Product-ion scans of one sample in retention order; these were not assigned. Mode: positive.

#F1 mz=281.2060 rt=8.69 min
250.0006 15% | 235.1833 12% | 199.0305 15% | 196.9949 14% | 196.0912 13% | 188.8941 14% | 185.9772 13% | 165.9692 12% | 150.0263 18% | 149.0236 100%

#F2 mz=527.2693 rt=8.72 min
527.2737 100% | 417.1302 6% | 409.1371 6% | 379.7786 6% | 374.0597 9% | 341.3000 38% | 305.9226 9% | 214.8719 6% | 200.9316 6% | 174.8920 6%

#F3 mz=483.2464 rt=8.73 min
483.2488 100% | 429.1048 6% | 401.0381 9% | 379.9993 9% | 228.8794 8% | 194.9015 6% | 190.0154 8% | 171.8783 9% | 170.1193 7% | 157.9890 6%

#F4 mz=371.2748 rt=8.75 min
371.2718 52% | 325.3284 23% | 324.3271 100% | 283.2745 13% | 214.0552 12% | 201.8620 24% | 200.8642 12% | 180.8945 12% | 160.0479 14% | 155.8820 12%

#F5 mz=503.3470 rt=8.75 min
440.1574 57% | 390.1976 90% | 354.0141 61% | 351.9681 56% | 338.1893 56% | 302.8155 54% | 292.7974 54% | 227.8122 62% | 196.0182 100% | 164.0005 54%

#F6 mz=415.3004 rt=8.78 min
415.2996 100% | 413.2888 9% | 311.2841 8% | 297.2807 8% | 284.3215 8% | 278.8412 8% | 221.8699 9% | 220.9113 8% | 203.8646 8% | 145.9674 17%

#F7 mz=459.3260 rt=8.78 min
457.2816 100% | 339.2217 63% | 305.0924 81% | 219.9909 67% | 201.8609 82% | 185.0092 63% | 178.9067 75% | 172.8585 67% | 162.8786 71% | 161.8852 68%

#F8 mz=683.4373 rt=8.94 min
683.4366 100% | 555.0964 6% | 478.4003 6% | 440.7878 7% | 427.1833 6% | 385.2180 6% | 347.1820 7% | 292.9290 9% | 217.9802 6% | 160.9868 7%

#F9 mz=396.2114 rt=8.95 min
369.2072 43% | 367.1923 27% | 356.1994 19% | 355.1925 95% | 353.1807 37% | 338.1844 19% | 337.1833 99% | 336.1745 37% | 335.1670 100% | 333.1502 25%

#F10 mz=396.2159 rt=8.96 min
369.2073 46% | 367.1924 27% | 355.1917 90% | 353.1762 39% | 338.1884 18% | 337.1862 88% | 336.1709 22% | 335.1651 100% | 333.1544 20% | 259.0613 21%

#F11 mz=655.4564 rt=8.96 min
370.2081 9% | 369.2073 37% | 356.1946 20% | 355.1922 78% | 354.1937 10% | 339.1867 6% | 338.1857 24% | 337.1825 100% | 336.1813 22% | 335.1718 9%

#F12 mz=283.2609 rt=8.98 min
195.1990 8% | 184.9882 9% | 181.1720 8% | 177.1629 25% | 167.1411 18% | 164.1534 7% | 163.1492 36% | 153.1255 41% | 150.1338 11% | 149.1339 100%

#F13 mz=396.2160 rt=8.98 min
369.2068 34% | 367.1895 16% | 356.1945 23% | 355.1925 90% | 353.1798 40% | 338.1831 17% | 337.1812 97% | 336.1777 26% | 335.1674 100% | 333.1524 24%

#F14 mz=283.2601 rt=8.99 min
209.8819 7% | 200.8660 8% | 191.1773 11% | 190.8675 8% | 181.1546 11% | 167.1449 18% | 163.1490 42% | 153.1295 42% | 150.1352 18% | 149.1337 100%

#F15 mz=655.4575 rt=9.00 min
655.4606 62% | 637.4465 21% | 369.2163 21% | 356.2040 22% | 355.1942 100% | 353.1956 21% | 338.1893 22% | 337.1823 79% | 336.1803 42% | 335.1666 49%

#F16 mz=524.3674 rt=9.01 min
524.3651 12% | 507.3892 5% | 506.3651 6% | 360.1974 5% | 359.1801 9% | 355.1887 5% | 341.3250 8% | 337.1816 7% | 185.0829 11% | 184.0745 100%

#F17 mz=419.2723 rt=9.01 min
355.1874 35% | 312.2289 39% | 300.8172 28% | 294.1373 30% | 293.1573 31% | 279.9916 27% | 242.0766 41% | 225.0375 27% | 223.1311 30% | 165.0179 100%

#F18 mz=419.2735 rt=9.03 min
419.2752 100% | 337.2302 6% | 321.9740 6% | 301.8466 7% | 254.8703 7% | 251.9119 6% | 211.9829 9% | 206.0862 12% | 165.0256 12% | 151.0510 6%

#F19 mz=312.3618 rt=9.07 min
312.3594 100% | 275.2166 8% | 225.0524 12% | 174.8651 8% | 161.1344 9% | 155.9783 9% | 151.0357 8% | 150.9836 8% | 149.0833 9% | 146.9600 8%

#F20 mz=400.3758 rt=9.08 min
312.2979 28% | 311.2962 100% | 268.0898 9% | 233.8221 12% | 204.9993 9% | 192.9877 11% | 191.9088 11% | 189.0166 10% | 149.0269 10% | 144.9592 12%

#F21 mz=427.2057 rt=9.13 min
386.1562 57% | 370.1966 33% | 316.1382 36% | 315.1136 70% | 315.0833 70% | 311.2965 100% | 227.1963 33% | 185.1160 41% | 167.0680 59% | 158.9811 39%

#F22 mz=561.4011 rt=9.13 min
561.4044 100% | 516.2374 6% | 492.8184 8% | 426.4815 6% | 412.7981 6% | 392.4352 6% | 200.8079 7% | 190.8862 6% | 172.1127 7% | 169.0953 6%

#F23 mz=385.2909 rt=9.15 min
385.2911 100% | 344.1458 28% | 324.3273 9% | 295.3215 9% | 294.3245 21% | 217.1032 8% | 190.0421 10% | 172.1203 8% | 160.0201 8% | 159.0070 14%

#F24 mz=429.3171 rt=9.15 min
429.3188 100% | 400.1680 5% | 334.8536 6% | 322.1346 5% | 315.8075 5% | 312.2961 7% | 311.2956 24% | 268.8237 5% | 183.9377 5% | 173.8701 6%

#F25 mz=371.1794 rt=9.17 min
324.3774 25% | 324.3271 100% | 268.9023 36% | 259.0640 27% | 236.8765 29% | 219.8878 21% | 218.8667 30% | 201.8621 73% | 200.8826 21% | 170.9859 26%

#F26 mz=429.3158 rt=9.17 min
429.3221 100% | 312.2904 3% | 311.2933 16% | 301.8375 3% | 230.8725 6% | 226.1721 3% | 224.0782 3% | 219.8850 3% | 205.9456 3% | 203.1400 5%

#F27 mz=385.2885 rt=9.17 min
344.1392 36% | 326.1890 34% | 295.3224 43% | 294.3152 100% | 271.0355 43% | 264.1443 47% | 258.7703 36% | 220.9077 33% | 201.9317 51% | 192.9627 41%

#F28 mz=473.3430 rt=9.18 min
473.3409 100% | 426.0903 10% | 355.2735 8% | 311.8006 10% | 305.3183 9% | 305.1622 11% | 300.8890 8% | 278.8589 9% | 261.0751 8% | 243.0014 8%

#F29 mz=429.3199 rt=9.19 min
429.3176 100% | 388.1872 4% | 323.8834 5% | 318.9308 7% | 312.2931 6% | 311.2917 20% | 280.3458 5% | 266.1152 4% | 188.0167 5% | 149.9900 4%

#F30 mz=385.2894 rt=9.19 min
385.2910 100% | 344.1555 8% | 324.3249 10% | 295.3172 10% | 294.3125 13% | 293.0143 9% | 271.8836 11% | 269.8217 8% | 200.8992 8% | 193.0056 11%

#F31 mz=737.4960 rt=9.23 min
737.5060 100% | 578.0173 10% | 568.5698 13% | 568.2947 12% | 486.7926 12% | 374.7193 11% | 347.3649 10% | 279.9449 10% | 184.0802 17% | 181.8881 11%

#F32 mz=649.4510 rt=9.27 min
649.4519 100% | 641.8901 4% | 327.1673 4% | 321.9953 4% | 274.7936 5% | 259.0807 4% | 234.9281 4% | 191.8870 4% | 166.9880 4% | 163.1472 5%

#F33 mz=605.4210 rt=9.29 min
559.3904 62% | 494.2676 41% | 406.2954 47% | 401.3506 42% | 390.8223 43% | 374.9484 47% | 336.9334 52% | 263.1661 80% | 177.1356 100% | 163.0742 58%

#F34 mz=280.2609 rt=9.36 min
238.2486 17% | 179.1420 18% | 175.1478 21% | 161.1342 46% | 151.1397 20% | 151.1134 33% | 149.1330 43% | 149.0308 16% | 147.1194 100% | 147.0105 19%

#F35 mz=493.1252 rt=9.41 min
425.2214 24% | 395.0690 35% | 338.9941 62% | 282.9353 100% | 278.9773 22% | 274.9779 27% | 243.0446 28% | 236.9244 45% | 220.9115 27% | 218.9160 70%

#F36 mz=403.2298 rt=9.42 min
366.0323 3% | 283.2647 4% | 217.0333 5% | 189.0367 6% | 186.0850 10% | 185.1164 10% | 185.0822 100% | 171.0297 18% | 158.0182 5% | 157.0129 41%

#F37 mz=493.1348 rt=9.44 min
395.0509 100% | 368.7896 48% | 340.9869 52% | 338.9884 54% | 337.9937 51% | 318.7848 46% | 313.1440 59% | 292.0138 47% | 218.9210 58% | 198.1543 42%

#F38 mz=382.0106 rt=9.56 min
235.0634 28% | 230.0441 23% | 210.9711 27% | 182.0210 21% | 180.9338 36% | 178.9374 100% | 177.9788 20% | 172.1187 44% | 146.9577 26% | 144.9522 49%

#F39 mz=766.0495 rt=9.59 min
470.1032 15% | 469.1047 11% | 468.1023 44% | 467.1097 26% | 466.1149 80% | 386.0013 12% | 384.0110 45% | 383.0147 17% | 382.0173 100% | 172.1180 16%

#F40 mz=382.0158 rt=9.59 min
210.9928 10% | 210.9603 9% | 205.0089 11% | 196.9445 9% | 180.9330 16% | 178.9361 100% | 172.1154 18% | 164.9749 10% | 162.9619 12% | 144.9536 35%

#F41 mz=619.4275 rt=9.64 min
619.4324 100% | 458.0302 6% | 339.2049 9% | 334.9716 6% | 302.9971 6% | 287.7172 6% | 255.0439 7% | 243.9540 6% | 195.8929 7% | 183.9755 7%

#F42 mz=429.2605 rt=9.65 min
350.1875 30% | 335.8430 31% | 312.2999 50% | 311.3038 100% | 258.0815 41% | 239.8400 32% | 237.0640 26% | 189.0239 39% | 177.1069 26% | 171.0047 48%

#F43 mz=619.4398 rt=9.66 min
619.4478 100% | 518.8068 6% | 366.4232 6% | 280.0356 6% | 213.1082 6% | 176.9019 6% | 176.1081 11% | 171.1647 6% | 149.0258 6% | 147.0829 7%

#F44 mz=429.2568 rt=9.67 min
429.2550 52% | 427.3267 30% | 392.8828 30% | 317.1330 41% | 311.3294 46% | 311.2925 100% | 301.1506 42% | 189.0186 79% | 172.0192 35% | 171.0256 31%

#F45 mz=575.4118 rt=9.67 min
526.0408 65% | 495.4217 67% | 452.1066 83% | 351.3910 100% | 350.2100 73% | 263.0993 68% | 234.0322 68% | 175.1662 64% | 172.9776 63% | 154.9795 86%

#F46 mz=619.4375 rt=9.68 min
619.4348 100% | 532.7086 7% | 463.7967 7% | 385.0889 11% | 333.1478 11% | 289.9420 10% | 257.0815 10% | 251.0848 8% | 229.9215 8% | 223.1375 7%

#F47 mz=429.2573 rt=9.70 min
317.1256 29% | 312.3064 23% | 311.2943 100% | 303.1842 24% | 301.1495 28% | 259.1181 21% | 233.1963 25% | 189.0160 53% | 179.0154 21% | 166.0069 35%

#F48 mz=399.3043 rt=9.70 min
399.3089 100% | 358.3028 7% | 312.3525 6% | 296.2942 8% | 283.2642 14% | 230.2396 10% | 217.1012 6% | 213.8269 6% | 189.0336 7% | 166.0094 8%

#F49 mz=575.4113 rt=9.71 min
575.4126 100% | 561.4562 8% | 443.4862 7% | 374.9762 7% | 373.3443 8% | 333.1537 17% | 248.9862 8% | 245.9237 7% | 223.0548 7% | 209.0122 10%

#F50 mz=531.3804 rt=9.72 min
531.3814 100% | 359.8715 7% | 348.8192 5% | 312.8330 6% | 311.3162 5% | 263.0709 5% | 237.8051 8% | 195.0073 6% | 163.1164 6% | 159.1307 6%

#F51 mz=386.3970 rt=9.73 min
368.3841 100% | 350.3772 31% | 339.3859 38% | 338.3739 91% | 296.3428 39% | 294.3167 28% | 192.9650 28% | 184.9904 29% | 180.9465 33% | 149.0283 30%

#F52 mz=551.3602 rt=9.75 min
319.1577 43% | 301.1437 72% | 284.1390 38% | 283.1376 41% | 282.1344 38% | 202.0293 100% | 188.0158 60% | 184.0176 40% | 170.0038 66% | 159.9833 56%

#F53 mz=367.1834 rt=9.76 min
324.3315 48% | 301.1549 67% | 299.1320 74% | 297.1162 52% | 283.1330 54% | 281.1229 78% | 279.1078 62% | 199.0022 52% | 174.9923 100% | 158.9934 47%

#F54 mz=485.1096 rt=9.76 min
404.8203 66% | 380.0577 65% | 353.0497 69% | 301.1430 78% | 277.2109 65% | 235.8717 74% | 230.0146 72% | 228.2540 65% | 217.8612 100% | 206.0291 65%

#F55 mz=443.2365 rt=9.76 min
441.2312 100% | 405.0868 38% | 359.0252 36% | 356.1716 34% | 346.1157 39% | 331.1155 80% | 317.1422 76% | 207.0294 33% | 187.0001 34% | 167.1064 40%

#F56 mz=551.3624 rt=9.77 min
319.1781 25% | 301.1719 34% | 301.1454 49% | 283.1400 54% | 202.0273 42% | 188.0120 100% | 184.0208 45% | 174.0007 42% | 170.0040 34% | 159.9828 36%

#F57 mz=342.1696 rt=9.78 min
340.3960 100% | 340.2215 7% | 336.2318 8% | 335.2041 11% | 321.9450 6% | 321.0952 6% | 301.0707 6% | 227.0910 8% | 226.0609 9% | 174.0090 8%

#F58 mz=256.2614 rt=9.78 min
256.2603 100% | 215.2106 8% | 195.0089 7% | 186.2010 7% | 177.9333 7% | 172.1862 9% | 171.0081 12% | 170.1849 7% | 158.1546 10% | 146.9811 9%

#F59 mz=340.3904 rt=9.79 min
256.2640 58% | 238.1441 79% | 212.2373 82% | 202.0454 61% | 198.9381 62% | 166.1074 59% | 165.0117 57% | 164.0980 62% | 156.9873 100% | 155.9872 57%

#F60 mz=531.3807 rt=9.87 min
483.0936 70% | 419.1623 49% | 412.1793 50% | 363.0440 52% | 361.1006 50% | 316.9446 49% | 277.2256 100% | 255.0774 46% | 233.1880 73% | 154.0004 47%

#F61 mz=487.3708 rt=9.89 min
487.3709 100% | 335.8181 7% | 322.7740 6% | 312.2884 6% | 268.8940 6% | 238.8800 7% | 233.1943 7% | 206.0037 5% | 204.0032 6% | 189.8866 6%

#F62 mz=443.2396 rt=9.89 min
443.2426 100% | 374.1338 12% | 332.1138 6% | 262.0170 37% | 260.0262 7% | 234.0251 7% | 187.0099 6% | 175.9790 6% | 159.9842 6% | 146.9715 7%

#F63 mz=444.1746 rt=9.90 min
331.1107 100% | 254.0984 64% | 234.0130 51% | 204.0061 78% | 191.9747 93% | 187.9755 53% | 185.9960 77% | 183.1060 58% | 174.0015 50% | 145.9645 78%

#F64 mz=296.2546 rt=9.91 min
257.2737 19% | 256.2651 100% | 243.2379 7% | 235.8444 7% | 216.8900 6% | 205.0148 8% | 183.0195 6% | 175.9690 6% | 169.1187 6% | 159.1228 10%

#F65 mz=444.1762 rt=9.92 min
331.1039 91% | 255.1317 92% | 254.1121 81% | 204.0218 73% | 191.9691 100% | 160.9867 93% | 157.9756 73% | 146.9743 93% | 145.9756 77% | 144.9628 78%

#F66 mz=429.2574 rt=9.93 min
429.2593 39% | 405.1687 39% | 346.1749 40% | 312.2961 46% | 311.2949 100% | 309.2761 31% | 301.1345 76% | 203.1420 34% | 189.0189 90% | 167.1044 41%

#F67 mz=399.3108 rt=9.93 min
399.3078 100% | 397.3398 14% | 381.1838 10% | 296.0098 12% | 287.0862 12% | 283.2582 27% | 200.0819 13% | 182.1134 10% | 174.0176 10% | 149.0326 10%

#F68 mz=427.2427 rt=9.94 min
427.2487 77% | 370.1616 16% | 346.1625 15% | 315.1208 78% | 311.2977 21% | 301.1390 75% | 189.0135 88% | 171.0105 34% | 167.1036 100% | 149.0236 22%

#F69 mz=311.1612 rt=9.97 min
177.0582 6% | 168.8689 1% | 162.1042 12% | 161.0977 100% | 151.1113 2% | 147.0426 2% | 146.0740 10%

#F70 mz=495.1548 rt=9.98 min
493.3127 100% | 428.2560 14% | 427.2592 13% | 336.8017 9% | 217.0589 12% | 199.0356 10% | 195.0507 8% | 191.8142 8% | 156.8984 8% | 149.0210 13%

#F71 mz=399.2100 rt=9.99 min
311.2980 25% | 288.0893 13% | 287.0834 100% | 225.9830 13% | 178.0003 15% | 175.0072 14% | 171.1443 18% | 166.0071 29% | 149.0245 13% | 148.0123 13%

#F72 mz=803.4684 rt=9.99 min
429.2614 5% | 428.2513 28% | 427.2451 100% | 400.2337 3% | 399.2181 10% | 328.0047 2% | 316.1243 3% | 315.1195 8% | 301.1618 2% | 189.0116 2%

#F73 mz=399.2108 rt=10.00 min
334.2003 11% | 287.0935 100% | 283.2837 16% | 280.9083 13% | 279.1030 22% | 245.1607 15% | 222.8252 13% | 198.0295 11% | 188.0134 14% | 152.0095 15%

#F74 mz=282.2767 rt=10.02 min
240.2681 100% | 238.2486 27% | 222.8963 19% | 208.8831 19% | 200.8691 29% | 190.8748 32% | 163.1513 31% | 156.1724 36% | 149.1329 70% | 147.1291 21%

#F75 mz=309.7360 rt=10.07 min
255.0983 17% | 204.0924 10% | 196.0401 11% | 186.0321 11% | 184.1738 12% | 182.0189 11% | 177.0620 21% | 162.0986 21% | 161.0961 100% | 147.1241 14%

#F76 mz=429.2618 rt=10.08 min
429.2619 93% | 317.1470 73% | 317.1284 72% | 315.1225 100% | 311.3021 58% | 301.1375 74% | 189.0187 100% | 187.0357 64% | 173.0110 59% | 167.1048 83%

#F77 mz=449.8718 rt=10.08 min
354.2000 18% | 339.1998 16% | 310.2463 20% | 309.7514 37% | 309.2832 18% | 309.2365 100% | 308.7389 36% | 295.9999 29% | 178.0649 18% | 161.0605 44%

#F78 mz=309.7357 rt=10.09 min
293.2273 10% | 255.0961 12% | 248.0827 10% | 217.9287 10% | 204.0837 19% | 183.0040 9% | 180.9955 9% | 177.0558 11% | 161.0969 100% | 147.1193 12%

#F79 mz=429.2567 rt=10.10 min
427.2866 45% | 427.2418 79% | 317.1360 62% | 315.1219 100% | 301.1329 45% | 200.0301 38% | 189.0209 81% | 181.0369 33% | 173.0160 47% | 167.1062 95%

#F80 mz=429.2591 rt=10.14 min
429.2568 87% | 317.1435 74% | 312.2910 46% | 311.3005 100% | 301.1461 46% | 189.0135 82% | 167.1047 43% | 165.0038 42% | 155.0170 44% | 154.9967 46%

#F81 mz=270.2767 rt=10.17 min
270.2790 100% | 262.9932 10% | 228.0590 8% | 200.2087 12% | 179.0813 18% | 178.0782 14% | 169.0663 9% | 166.0799 9% | 151.0514 8% | 145.1053 10%

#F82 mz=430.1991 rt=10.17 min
428.2445 48% | 317.1342 53% | 311.2984 100% | 191.9974 32% | 189.0124 35% | 171.0072 32% | 170.0141 30% | 169.1221 45% | 166.1151 29% | 145.9674 50%

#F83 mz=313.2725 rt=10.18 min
302.2924 7% | 271.2825 28% | 270.2792 100% | 263.0155 7% | 208.0529 7% | 168.8932 7% | 165.1310 8% | 161.1261 11% | 161.0975 62% | 158.1759 8%

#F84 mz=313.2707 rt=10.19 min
271.2807 23% | 270.2832 85% | 186.8851 9% | 182.0748 11% | 178.0769 8% | 170.8678 9% | 162.0988 21% | 161.0984 100% | 158.1582 9% | 149.1319 9%

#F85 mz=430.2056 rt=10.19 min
318.1322 50% | 311.2948 62% | 301.1418 82% | 254.1672 50% | 198.0522 75% | 188.0198 61% | 173.9919 55% | 168.1167 50% | 156.9908 61% | 145.9671 100%

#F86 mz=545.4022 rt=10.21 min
545.4052 100% | 504.3629 4% | 406.1014 5% | 372.1957 5% | 354.2031 4% | 344.1972 5% | 247.1233 4% | 218.9263 4% | 175.9911 4% | 152.9655 5%

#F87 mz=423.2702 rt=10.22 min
354.2054 22% | 338.2354 7% | 336.2113 8% | 253.0849 8% | 188.0227 8% | 184.0244 8% | 182.0224 8% | 181.0127 100% | 174.0018 7% | 149.0240 23%

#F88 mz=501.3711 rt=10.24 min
472.4338 70% | 437.9439 100% | 407.0328 73% | 390.8501 65% | 319.7800 80% | 287.1430 68% | 244.2560 77% | 235.1227 82% | 229.0489 77% | 189.1551 76%

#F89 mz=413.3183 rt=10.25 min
374.1778 42% | 373.1800 37% | 372.1748 100% | 371.1838 31% | 353.2280 35% | 337.1937 24% | 335.1944 41% | 217.1014 36% | 187.0275 31% | 184.0292 25%

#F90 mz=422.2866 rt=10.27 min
354.2000 10% | 233.0671 9% | 206.0441 9% | 184.0231 15% | 181.0165 13% | 173.9976 13% | 161.9892 11% | 150.0290 10% | 149.0556 17% | 149.0254 100%

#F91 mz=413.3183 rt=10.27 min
413.3232 100% | 396.4482 9% | 373.1852 16% | 372.1931 17% | 353.2117 9% | 309.1541 11% | 242.0877 9% | 184.9460 9% | 184.0032 10% | 173.9998 14%

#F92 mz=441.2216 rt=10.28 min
439.2580 14% | 403.1779 16% | 331.1144 14% | 329.1031 90% | 306.1331 14% | 302.1615 13% | 301.1425 22% | 189.0139 22% | 181.0856 100% | 149.0172 14%

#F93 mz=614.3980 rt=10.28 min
367.1989 31% | 335.1682 87% | 334.1619 100% | 332.1491 35% | 318.2454 26% | 296.1014 25% | 295.1045 29% | 278.0925 32% | 167.0180 26% | 151.9899 30%

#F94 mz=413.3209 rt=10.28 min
413.3264 100% | 404.2158 10% | 373.2022 8% | 372.2497 7% | 372.1688 22% | 366.4141 15% | 353.2181 7% | 335.2137 9% | 335.1921 7% | 184.0389 7%

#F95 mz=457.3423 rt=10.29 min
347.6988 70% | 345.7510 92% | 340.1794 77% | 331.1810 92% | 283.1108 77% | 275.0808 86% | 247.0676 75% | 220.0434 81% | 180.1413 100% | 162.9800 77%

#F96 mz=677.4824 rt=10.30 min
677.4821 100% | 448.0042 5% | 425.2814 7% | 224.0366 6% | 199.0201 6% | 186.0125 6% | 184.0766 26% | 170.0222 6% | 152.9904 7% | 144.9566 6%

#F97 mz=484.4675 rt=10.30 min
484.4745 49% | 284.2679 19% | 283.2645 76% | 274.2735 12% | 257.2709 11% | 256.2631 56% | 255.2356 34% | 250.0779 12% | 246.2474 15% | 228.2340 100%

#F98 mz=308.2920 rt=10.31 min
302.2959 11% | 270.2791 71% | 234.0353 13% | 214.8783 17% | 206.0637 12% | 204.0854 13% | 189.9231 10% | 163.0154 13% | 161.0971 100% | 146.0781 12%

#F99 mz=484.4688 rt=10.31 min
284.2673 21% | 283.2621 100% | 262.2177 5% | 256.2699 18% | 255.2341 22% | 246.2486 14% | 236.1818 6% | 229.2380 12% | 228.2308 90% | 218.0478 6%

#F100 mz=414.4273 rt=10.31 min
397.4193 34% | 396.4172 100% | 378.4102 34% | 373.1624 32% | 372.1901 30% | 366.4173 71% | 227.0624 36% | 198.0695 28% | 183.0401 44% | 174.0081 32%

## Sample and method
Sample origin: Pseudomonas psychrophila
Sample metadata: strain: JB418; medium: 10% cheese curd agar; extract: acetonitrile; method: Bruker compact qTOF, 90% methanol
Title: 20200311 Pseudomonas psychrophila sp JB418 MS2
